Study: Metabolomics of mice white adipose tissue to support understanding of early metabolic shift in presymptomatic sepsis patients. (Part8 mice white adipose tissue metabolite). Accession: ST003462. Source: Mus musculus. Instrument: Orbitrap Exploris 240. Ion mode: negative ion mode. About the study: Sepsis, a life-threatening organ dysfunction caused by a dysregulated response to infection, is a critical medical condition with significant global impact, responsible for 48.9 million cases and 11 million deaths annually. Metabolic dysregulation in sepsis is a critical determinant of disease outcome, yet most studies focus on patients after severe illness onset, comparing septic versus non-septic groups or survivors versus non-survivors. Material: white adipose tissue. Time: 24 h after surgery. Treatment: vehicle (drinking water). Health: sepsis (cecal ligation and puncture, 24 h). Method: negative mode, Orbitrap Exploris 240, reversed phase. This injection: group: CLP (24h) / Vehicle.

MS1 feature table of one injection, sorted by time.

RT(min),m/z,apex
4.62,231.099,6.6e4
4.63,103.040,8.9e4
4.63,115.040,6.5e4
4.64,295.939,3.8e4
4.65,145.881,3.5e4
4.66,129.867,1.4e5
4.66,238.875,1.2e5
4.66,199.899,1.2e5
4.66,133.907,9.1e4
4.66,275.919,5.5e4
4.66,336.060,4.4e4
4.68,274.960,3.1e4
4.69,271.059,4.0e4
4.70,227.905,4.7e4
4.70,229.902,3.6e4
4.71,126.881,2.0e5
4.71,239.903,1.8e5
4.72,136.863,1.5e5
4.72,275.880,6.0e4
4.72,210.950,5.0e4
4.72,554.720,4.5e4
4.73,136.910,1.9e5
4.73,231.871,1.0e5
4.73,183.848,1.0e5
4.73,182.897,9.2e4
4.73,197.890,8.8e4
4.73,193.877,7.5e4
4.73,153.900,7.2e4
4.73,159.869,6.4e4
4.73,297.827,5.3e4
4.73,318.798,3.6e4
4.73,223.840,3.6e4
4.74,172.868,1.4e5
4.74,149.887,5.4e4
4.74,316.801,5.0e4
4.74,174.865,3.6e4
4.75,137.036,3.5e4
4.77,221.842,1.7e5
4.77,195.811,7.2e4
4.77,228.846,7.1e4
4.78,255.822,9.0e4
4.78,267.848,4.3e4
4.78,259.816,3.4e4
4.79,265.851,6.5e4
4.80,436.969,8.6e4
4.80,461.909,8.6e4
4.80,463.906,5.2e4
4.83,197.808,8.8e4
4.83,257.819,8.4e4
4.84,378.098,5.6e4
4.84,235.944,3.7e4
4.84,210.879,3.3e4
4.86,384.098,1.3e5
4.86,213.873,1.0e5
4.86,133.907,1.0e5
4.86,189.870,8.6e4
4.86,252.916,8.1e4
4.86,242.887,6.3e4
4.86,199.805,4.6e4
4.86,279.906,4.2e4
4.86,232.859,3.1e4
4.87,163.847,2.0e5
4.87,219.863,1.8e5
4.87,148.879,9.7e4
4.87,144.923,8.6e4
4.87,123.878,8.5e4
4.87,320.886,6.2e4
4.87,283.856,6.0e4
4.87,143.884,5.5e4
4.87,285.853,4.5e4
4.87,185.875,3.1e4
4.89,161.850,1.8e5
4.89,209.834,1.6e5
4.89,187.873,1.3e5
4.89,213.915,7.1e4
4.89,165.844,7.0e4
4.89,85.947,5.3e4
4.89,119.907,4.9e4
4.89,230.843,4.8e4
4.89,224.895,3.8e4
4.91,521.774,4.9e4
4.92,361.961,7.1e4
4.92,375.843,3.4e4
4.93,237.933,5.3e4
4.93,371.990,5.2e4
4.93,157.899,3.7e4
4.95,335.862,5.0e4
4.95,185.884,3.5e4
4.95,305.860,3.1e4
4.96,656.715,1.1e5
4.96,338.859,9.6e4
4.96,611.718,4.7e4
4.96,98.907,4.5e4
4.96,169.925,3.6e4
4.96,408.789,3.1e4
4.97,326.830,1.6e5
4.97,494.790,9.2e4
4.97,207.919,5.2e4
4.97,334.864,5.2e4
4.97,210.885,4.7e4
4.97,203.906,4.1e4
4.97,298.835,3.4e4
4.98,307.856,1.9e5
4.98,246.965,4.3e4
4.98,466.793,4.0e4
4.98,340.854,3.9e4
4.98,289.934,3.4e4
4.99,476.094,8.5e4
4.99,303.913,6.6e4
4.99,122.894,5.3e4
4.99,171.879,4.1e4
4.99,295.882,3.3e4
4.99,512.794,3.3e4
5.01,201.124,1.9e5
5.01,116.928,1.6e5
5.01,167.928,1.3e5
5.01,293.885,9.9e4
5.01,201.889,8.8e4
5.01,125.899,5.2e4
5.01,203.886,4.6e4
5.02,130.875,3.4e4
5.04,259.130,9.0e4
5.04,469.955,5.3e4
5.04,429.126,4.3e4
5.04,557.926,3.2e4
5.05,588.066,1.7e5
5.05,635.080,1.6e5
5.05,427.915,1.6e5
5.05,335.061,1.5e5
5.05,135.032,1.3e5
5.05,383.042,1.2e5
5.05,512.929,1.0e5
5.05,366.998,9.9e4
5.05,414.945,9.3e4
5.05,395.932,9.3e4
5.05,188.941,9.1e4
5.05,735.004,8.5e4
5.05,511.920,6.7e4
5.05,389.943,6.5e4
5.05,408.001,6.0e4
5.05,466.923,5.8e4
5.05,431.909,5.6e4
5.05,434.986,5.1e4
5.05,397.032,4.9e4
5.05,157.931,4.7e4
5.05,110.976,4.2e4
5.05,143.952,4.0e4
5.05,228.960,3.9e4
5.05,461.979,3.9e4
5.05,479.983,3.6e4
5.05,410.000,3.6e4
5.05,205.035,3.6e4
5.05,411.008,3.6e4
5.05,416.941,3.5e4
5.05,570.935,3.5e4
5.05,341.835,3.5e4
5.05,658.859,3.5e4
5.05,480.991,3.2e4
5.06,360.071,1.7e5
5.06,339.838,9.4e4
5.06,418.957,3.2e4
5.07,256.955,1.2e5
5.11,133.907,6.2e4
5.11,227.905,5.1e4
5.11,185.884,4.3e4
5.12,221.843,1.7e5
5.12,199.899,1.0e5
5.12,237.933,5.3e4
5.12,229.902,3.1e4
5.13,201.125,9.8e4
5.13,202.072,9.3e4
5.13,223.840,3.5e4
5.17,133.907,7.5e4
5.17,169.907,4.1e4
5.18,219.863,1.9e5
5.18,116.929,1.4e5
5.18,144.923,9.6e4
5.18,293.885,8.3e4
5.18,265.890,5.4e4
5.18,119.908,4.6e4
5.18,216.870,3.7e4
5.18,295.882,3.5e4
5.19,251.079,7.2e4
5.20,335.862,5.9e4
5.21,297.827,6.4e4
5.21,360.071,6.2e4
5.21,275.880,6.0e4
5.21,408.789,3.2e4
5.22,338.859,9.7e4
5.22,404.846,4.1e4
5.22,250.884,3.4e4
5.24,334.864,5.6e4
5.25,511.793,1.0e5
5.25,656.715,9.7e4
5.25,453.786,8.1e4
5.25,308.865,7.2e4
5.25,159.916,3.2e4
5.26,498.785,4.1e4
5.27,283.856,7.7e4
5.27,303.913,7.5e4
5.27,226.900,6.0e4
5.27,352.853,5.8e4
5.27,155.909,3.2e4
5.27,101.934,3.1e4
5.30,122.894,5.7e4
5.31,307.856,1.9e5
5.31,484.789,5.4e4
5.32,465.787,9.5e4
5.32,533.774,4.6e4
5.34,427.991,1.2e5
5.34,417.962,9.7e4
5.34,409.930,5.8e4
5.35,131.035,5.2e4
5.35,309.856,3.8e4
5.37,133.907,9.2e4
5.38,213.915,1.2e5
5.38,223.902,9.8e4
5.38,252.916,9.3e4
5.38,145.881,4.9e4
5.38,611.718,3.8e4
5.39,320.886,7.8e4
5.39,312.095,5.9e4
5.39,195.874,3.5e4
5.40,182.897,1.0e5
5.40,134.988,9.6e4
5.40,240.855,4.9e4
5.40,472.834,4.2e4
5.40,212.882,3.7e4
5.41,326.830,2.0e5
5.41,189.858,9.8e4
5.41,168.836,8.5e4
5.41,238.858,7.3e4
5.41,258.916,6.9e4
5.41,316.801,6.4e4
5.41,554.720,5.8e4
5.41,318.798,5.5e4
5.41,349.836,4.9e4
5.41,466.817,3.9e4
5.41,143.865,3.3e4
5.41,195.913,3.3e4
5.42,172.868,1.8e5
5.42,153.900,9.4e4
5.42,193.877,9.0e4
5.42,192.993,7.2e4
5.42,203.906,5.5e4
5.42,476.777,5.4e4
5.42,521.774,5.1e4
5.42,298.835,4.1e4
5.42,324.835,3.8e4
5.44,187.861,1.6e5
5.44,197.890,1.0e5
5.44,185.845,7.8e4
5.44,482.790,7.6e4
5.44,335.065,7.4e4
5.44,207.919,6.3e4
5.44,163.929,5.8e4
5.44,210.885,5.2e4
5.44,98.907,5.2e4
5.44,199.887,3.6e4
5.44,556.720,3.5e4
5.44,534.805,3.2e4
5.45,243.890,5.1e4
5.45,233.861,5.1e4
5.45,375.843,4.0e4
5.45,330.827,3.2e4
5.46,177.957,1.9e5
5.46,167.928,1.6e5
5.46,123.902,1.5e5
5.46,213.873,9.3e4
5.46,123.878,9.1e4
5.46,173.926,8.7e4
5.46,153.913,8.6e4
5.46,133.907,8.3e4
5.46,265.851,6.9e4
5.46,230.843,6.2e4
5.46,169.925,6.0e4
5.46,224.896,5.5e4
5.46,240.872,5.2e4
5.46,141.913,5.2e4
5.46,171.879,3.8e4
5.46,210.879,3.5e4
5.46,203.844,3.3e4
5.47,163.847,2.0e5
5.47,209.834,1.8e5
5.47,238.875,1.3e5
5.47,201.889,1.3e5
5.47,187.873,1.2e5
5.47,197.808,1.1e5
5.47,148.879,1.0e5
5.47,231.871,1.0e5
5.47,195.811,9.7e4
5.47,189.870,9.1e4
5.47,228.846,8.9e4
5.47,248.904,8.6e4
5.47,257.819,7.9e4
5.47,242.888,7.6e4
5.47,165.844,7.4e4
5.47,203.886,7.3e4
5.47,172.830,6.6e4
5.47,157.899,5.9e4
5.47,119.908,5.8e4
5.47,143.884,5.5e4
5.47,199.805,5.1e4
5.47,234.924,4.9e4
5.47,289.934,4.8e4
5.47,185.875,4.5e4
5.47,285.853,4.4e4
5.47,157.863,4.0e4
5.47,150.876,3.2e4
5.47,159.895,3.2e4
5.48,180.973,1.7e5
5.48,170.833,1.3e5
5.50,112.040,2.0e5
5.50,334.961,9.0e4
5.50,317.091,7.4e4
5.50,531.970,4.5e4
5.50,199.007,4.4e4
5.50,609.913,3.6e4
5.51,463.983,1.7e5
5.51,386.039,1.6e5
5.51,480.145,1.5e5
5.51,325.014,1.0e5
5.51,306.028,8.0e4
5.51,322.998,7.7e4
5.51,305.989,7.3e4
5.51,309.983,6.9e4
5.51,432.144,4.6e4
5.51,265.083,4.4e4
5.51,493.994,4.4e4
5.51,550.130,4.0e4
5.52,603.107,2.0e5
5.52,326.060,2.0e5
5.52,171.116,1.9e5
5.52,436.135,1.9e5
5.52,321.001,1.9e5
5.52,188.941,1.9e5
5.52,634.288,1.4e5
5.52,662.158,1.4e5
5.52,376.011,1.3e5
5.52,591.107,1.3e5
5.52,355.060,1.3e5
5.52,331.030,1.2e5
5.52,304.078,1.2e5
5.52,401.065,1.2e5
5.52,185.947,1.2e5
5.52,316.057,1.2e5
5.52,255.045,1.1e5
5.52,229.937,1.1e5
5.52,240.109,1.0e5
5.52,157.931,1.0e5
5.52,262.018,9.8e4
5.52,302.080,9.1e4
5.52,175.942,9.1e4
5.52,458.152,8.9e4
5.52,143.952,8.8e4
5.52,203.082,7.5e4
5.52,186.934,7.3e4
5.52,301.989,7.1e4
5.52,391.037,6.6e4
5.52,473.988,6.1e4
5.52,398.163,5.8e4
5.52,290.057,5.6e4
5.52,346.007,5.4e4
5.52,118.993,5.1e4
5.52,295.999,5.0e4
5.52,448.010,4.9e4
5.52,462.165,4.8e4
5.52,189.940,4.7e4
5.52,191.020,4.7e4
5.52,141.936,4.5e4
5.52,180.034,4.5e4
5.52,218.915,4.4e4
5.52,340.008,4.1e4
5.52,392.146,4.1e4
5.52,581.151,3.8e4
5.52,344.007,3.8e4
5.52,590.103,3.6e4
5.52,264.015,3.5e4
5.53,279.057,1.5e5
5.53,390.150,1.1e5
5.53,640.253,9.5e4
5.53,433.133,8.4e4
5.53,299.919,7.1e4
5.53,113.989,6.6e4
5.53,441.167,6.3e4
5.53,399.172,6.1e4
5.53,659.094,4.2e4
5.53,361.071,4.2e4
5.54,316.038,1.7e5
5.54,315.049,1.6e5
5.54,309.013,1.5e5
5.54,298.984,1.4e5
5.54,335.042,1.3e5
5.54,557.155,1.2e5
5.54,330.022,1.0e5
5.54,386.005,1.0e5
5.54,375.977,1.0e5
5.54,272.048,6.4e4
5.54,305.021,5.1e4
5.54,453.954,5.0e4
